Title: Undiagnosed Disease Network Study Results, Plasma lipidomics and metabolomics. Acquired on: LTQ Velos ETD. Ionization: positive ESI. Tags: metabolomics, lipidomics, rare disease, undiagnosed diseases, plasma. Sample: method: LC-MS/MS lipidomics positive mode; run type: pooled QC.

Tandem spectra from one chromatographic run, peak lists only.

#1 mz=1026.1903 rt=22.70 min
[905.1804, 21] [993.2316, 100] [1009.2481, 24]

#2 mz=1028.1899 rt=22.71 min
[907.2180, 19] [994.3305, 14] [995.2551, 100] [1011.1566, 29]

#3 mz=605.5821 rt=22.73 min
[299.2691, 71] [346.3598, 53] [569.5699, 5] [570.6199, 78] [587.7192, 7]
[588.6207, 100]

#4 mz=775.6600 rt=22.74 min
[184.0396, 100] [185.0414, 19] [756.7102, 17] [757.7194, 6]

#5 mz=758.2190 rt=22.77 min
[147.0655, 13] [149.0447, 72] [167.0551, 11] [184.0731, 32] [207.0320, 8]
[221.0842, 52] [223.0632, 4] [225.0427, 36] [239.0945, 19] [266.9988, 6]
[281.0506, 100] [285.0091, 16] [299.0613, 88] [326.9653, 12] [341.0175, 71]
[344.9760, 22] [355.0696, 46] [359.0278, 67] [400.9842, 6] [415.0360, 59]
[429.0879, 16] [475.0030, 7]

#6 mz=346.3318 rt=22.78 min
[81.0983, 7] [82.1064, 5] [83.1162, 7] [95.1206, 7] [98.1136, 5]
[99.1157, 4] [109.1075, 5] [121.0772, 20] [122.1012, 5] [123.1540, 4]
[125.1015, 4] [135.1075, 21] [136.1469, 5] [149.1286, 11] [150.1247, 5]
[163.1614, 6] [254.3130, 62] [272.3055, 100] [290.3636, 7] [328.2773, 5]

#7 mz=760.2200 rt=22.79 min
[147.0653, 20] [149.0446, 100] [167.0549, 15] [184.0729, 57] [221.0840, 61]
[222.0845, 15] [225.0426, 34] [239.0944, 20] [281.0503, 94] [282.0511, 38]
[283.0473, 44] [285.0092, 14] [299.0609, 87] [300.0615, 35] [301.0582, 38]
[341.0169, 54] [342.0168, 27] [343.0150, 42] [344.9750, 20] [355.0693, 40]
[356.0700, 19] [357.0666, 34] [359.0276, 53] [360.0280, 26] [361.0257, 39]
[415.0358, 35] [416.0359, 27] [417.0343, 50]

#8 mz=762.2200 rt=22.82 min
[149.0447, 63] [151.0413, 22] [184.0729, 100] [221.0839, 33] [222.0845, 16]
[223.0804, 18] [225.0430, 17] [281.0506, 35] [282.0509, 29] [283.0477, 47]
[284.0480, 14] [294.3143, 14] [299.0614, 32] [300.0615, 26] [301.0583, 39]
[302.0594, 15] [341.0165, 19] [342.0176, 19] [343.0150, 35] [357.0669, 27]
[359.0293, 19] [360.0275, 15] [361.0258, 35] [362.0255, 16] [417.0346, 36]
[418.0346, 17] [419.0316, 17] [638.5832, 73]

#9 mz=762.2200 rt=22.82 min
[184.1014, 12] [281.0456, 38] [282.0677, 33] [283.0242, 57] [283.9928, 18]
[285.0250, 10] [298.9881, 12] [300.0423, 7] [301.0175, 15] [343.0320, 9]
[343.9800, 6] [356.1072, 8] [357.0764, 10] [358.1567, 6] [359.1079, 5]
[417.0123, 7] [429.1133, 9] [430.1304, 11] [431.1094, 38] [432.0737, 21]
[433.0667, 19] [503.1207, 10] [504.1434, 26] [505.1272, 59] [506.1237, 47]
[507.1326, 54] [638.6446, 100] [745.2956, 7]

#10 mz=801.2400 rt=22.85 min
[184.0666, 100] [185.0498, 13] [782.7968, 23]

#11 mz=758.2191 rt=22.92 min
[147.0655, 13] [149.0446, 80] [167.0549, 12] [184.0730, 80] [207.0317, 8]
[221.0840, 54] [223.0626, 5] [225.0425, 36] [239.0944, 21] [266.9985, 6]
[281.0504, 100] [285.0090, 19] [299.0612, 89] [326.9650, 12] [341.0171, 74]
[344.9756, 20] [355.0693, 47] [359.0277, 69] [400.9835, 6] [415.0358, 58]
[429.0874, 17] [475.0016, 6]

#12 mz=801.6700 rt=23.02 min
[184.0801, 100] [185.0476, 12] [782.8124, 14]
